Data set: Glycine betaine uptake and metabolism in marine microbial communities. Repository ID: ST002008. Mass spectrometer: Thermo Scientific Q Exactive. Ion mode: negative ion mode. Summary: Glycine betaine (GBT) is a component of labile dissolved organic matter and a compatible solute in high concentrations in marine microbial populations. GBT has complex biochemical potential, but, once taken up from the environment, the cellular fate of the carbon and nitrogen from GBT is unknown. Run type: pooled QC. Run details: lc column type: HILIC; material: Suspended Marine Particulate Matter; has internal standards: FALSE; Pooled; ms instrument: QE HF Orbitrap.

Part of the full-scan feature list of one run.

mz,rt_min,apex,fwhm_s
210.0589,4.45,2.5e5,86
61.0367,4.47,1.6e5,8
96.9762,4.47,1.4e5,27
114.9350,4.48,5.6e5,6
239.1061,4.48,1.1e5,9
166.9565,4.48,8.9e4,9
311.1687,4.50,1.6e5,30
100.0392,4.52,1.2e5,10
92.0493,4.52,1.1e5,7
154.0865,4.53,1.8e5,11
60.8696,4.55,7.4e5,11
213.0726,4.55,1.7e5,13
137.9394,4.55,1.2e5,7
60.9824,4.56,8.7e5,7
188.9387,4.56,1.5e5,28
60.9667,4.59,9.1e5,12
61.0172,4.59,5.1e5,11
71.0126,4.61,6.0e5,28
114.9350,4.62,5.7e5,7
178.0803,4.62,1.5e5,29
145.0509,4.64,8.0e5,5
82.0398,4.64,7.5e5,4
92.0241,4.64,6.5e5,6
148.0506,4.64,5.4e5,5
121.0508,4.64,5.3e5,7
65.0133,4.64,5.2e5,7
163.0616,4.64,4.8e5,5
68.0130,4.64,4.3e5,4
186.0778,4.64,4.0e5,7
147.0665,4.64,3.6e5,10
124.0505,4.64,2.6e5,15
110.0348,4.64,2.2e5,7
96.0555,4.64,1.7e5,7
102.0548,4.66,1.2e5,25
114.9350,4.70,5.7e5,16
227.9365,4.72,2.3e5,11
61.0362,4.75,2.4e5,14
325.1843,4.75,1.4e5,24
239.1125,4.75,8.6e4,9
95.0239,4.76,1.8e5,23
60.9805,4.78,2.7e5,11
61.0271,4.80,2.9e5,27
213.0726,4.80,1.7e5,13
60.9738,4.81,2.1e5,34
96.9588,4.81,1.0e5,7
194.9052,4.83,3.0e5,23
180.0931,4.83,2.4e5,36
164.0344,4.83,1.9e5,38
90.9701,4.83,9.5e4,7
131.0352,4.87,7.2e5,6
118.0399,4.87,6.3e5,4
130.0399,4.87,6.2e5,6
121.0508,4.87,6.2e5,5
157.0510,4.87,5.9e5,4
133.0509,4.87,4.6e5,6
60.9801,4.89,8.7e5,5
61.0037,4.89,3.3e5,18
61.0045,4.89,2.8e5,8
74.9894,4.89,1.5e5,15
172.9572,4.89,1.5e5,19
61.0097,4.89,1.4e5,16
100.0393,4.91,1.1e5,18
137.9394,4.92,1.5e5,27
82.0286,4.95,5.8e5,9
68.0129,4.95,5.2e5,13
99.0188,4.95,4.0e5,11
165.0185,4.95,2.9e5,56
157.0114,4.95,1.1e5,9
239.1397,4.97,1.5e5,55
61.0268,5.00,3.2e5,24
61.0165,5.01,6.9e5,17
100.0392,5.01,1.7e5,9
112.9980,5.01,1.4e5,29
146.0237,5.01,1.2e5,8
281.2486,5.01,9.5e4,13
91.0290,5.03,9.4e5,7
145.0509,5.03,8.7e5,7
136.0505,5.03,4.0e5,11
131.0352,5.03,3.9e5,7
111.0552,5.03,3.8e5,9
138.0662,5.03,3.4e5,13
110.0348,5.03,3.3e5,6
163.0616,5.03,3.0e5,10
124.0505,5.03,3.0e5,28
147.0666,5.03,2.7e5,10
96.0555,5.03,2.0e5,12
146.0713,5.03,2.0e5,12
97.0395,5.03,2.0e5,10
108.0554,5.03,1.9e5,5
95.9829,5.06,2.1e5,27
213.0727,5.06,1.8e5,41
227.2013,5.06,1.6e5,24
87.0075,5.06,1.4e5,14
114.9350,5.08,6.0e5,16
227.9350,5.11,2.0e5,5
80.0105,5.11,1.8e5,33
311.1687,5.11,1.8e5,120
122.9663,5.11,1.3e5,9
336.3270,5.11,9.9e4,7
60.8695,5.14,7.7e5,4
325.1843,5.14,1.5e5,12
61.0367,5.15,2.0e5,8
175.0617,5.15,2.0e5,30
115.0389,5.17,1.6e5,29
60.8695,5.20,7.2e5,7
95.9789,5.20,2.0e5,43
61.0081,5.23,1.7e5,10
239.1126,5.23,8.7e4,8
97.0395,5.25,2.1e5,12
189.0773,5.25,1.7e5,9
261.0962,5.25,1.6e5,32
92.0493,5.28,1.2e5,41
82.0398,5.29,9.3e5,6
92.0241,5.29,7.8e5,6
65.0133,5.29,7.4e5,4
133.0509,5.29,5.0e5,23
68.0130,5.29,4.3e5,5
147.0665,5.29,4.2e5,6
81.0445,5.29,3.9e5,29
110.0347,5.29,3.4e5,8
122.0348,5.29,2.6e5,14
134.0713,5.29,2.2e5,9
162.0663,5.29,2.1e5,18
95.0238,5.29,2.1e5,22
96.0555,5.29,1.9e5,6
135.0665,5.29,1.8e5,9
94.0285,5.29,1.6e5,9
137.0346,5.29,1.4e5,6
183.9736,5.31,4.7e5,21
123.9009,5.31,1.2e5,17
122.9664,5.34,1.3e5,17
128.0342,5.34,1.1e5,6
100.0392,5.34,1.1e5,9
114.9350,5.36,5.6e5,12
131.0352,5.36,3.8e5,5
146.0714,5.36,1.5e5,12
239.1124,5.36,9.9e4,7
112.9844,5.36,8.3e4,8
120.0556,5.37,4.6e5,5
105.0446,5.37,3.9e5,8
171.0666,5.37,3.1e5,18
157.0510,5.37,3.1e5,6
118.0399,5.37,2.9e5,20
119.0603,5.37,1.3e5,5
61.0270,5.40,3.0e5,29
60.9738,5.42,2.4e5,31
61.0367,5.42,1.6e5,7
87.0075,5.42,1.2e5,10
134.0461,5.43,5.4e5,26
114.9350,5.43,4.6e5,5
227.9322,5.43,2.2e5,31
146.9650,5.43,1.1e5,30
61.0171,5.45,8.1e5,9
167.0567,5.45,1.2e5,12
61.0049,5.46,2.8e5,22
172.9570,5.46,1.4e5,19
281.2485,5.46,1.1e5,14
60.8694,5.48,6.5e5,10
61.0033,5.48,4.0e5,13
121.0395,5.48,7.5e4,8
114.9350,5.49,6.3e5,4
72.0078,5.49,2.1e5,10
325.1842,5.49,1.5e5,11
82.0398,5.51,8.9e5,7
65.0133,5.51,5.6e5,14
68.0129,5.51,4.0e5,7
150.0662,5.51,3.7e5,6
159.0666,5.51,3.0e5,7
95.0238,5.51,1.8e5,11
173.0823,5.51,1.8e5,18
74.0234,5.51,1.8e5,17
122.0347,5.51,1.5e5,10
189.0775,5.51,1.5e5,6
145.0509,5.53,5.1e5,7
111.0552,5.53,3.2e5,12
100.0392,5.53,1.4e5,31
96.9762,5.53,1.3e5,11
102.0548,5.53,1.2e5,15
114.9350,5.56,6.4e5,6
339.9041,5.56,4.5e5,17
87.0187,5.57,1.1e5,21
89.0231,5.59,8.3e5,39
228.9315,5.59,2.3e5,33
61.0045,5.60,2.1e5,10
239.1398,5.62,1.2e5,12
61.0099,5.63,1.8e5,13
76.9687,5.65,4.3e5,185
60.8695,5.68,7.4e5,11
60.9474,5.68,4.0e5,21
61.0358,5.69,3.2e5,35
61.0172,5.71,8.1e5,7
560.8755,5.71,2.0e5,58
74.0234,5.71,1.8e5,8
227.9309,5.73,2.1e5,34
162.9591,5.74,2.1e5,63
325.1840,5.74,1.1e5,7
96.9762,5.76,1.1e5,7
90.9701,5.76,1.0e5,10
61.9985,5.77,2.3e5,11
114.0184,5.77,1.8e5,11
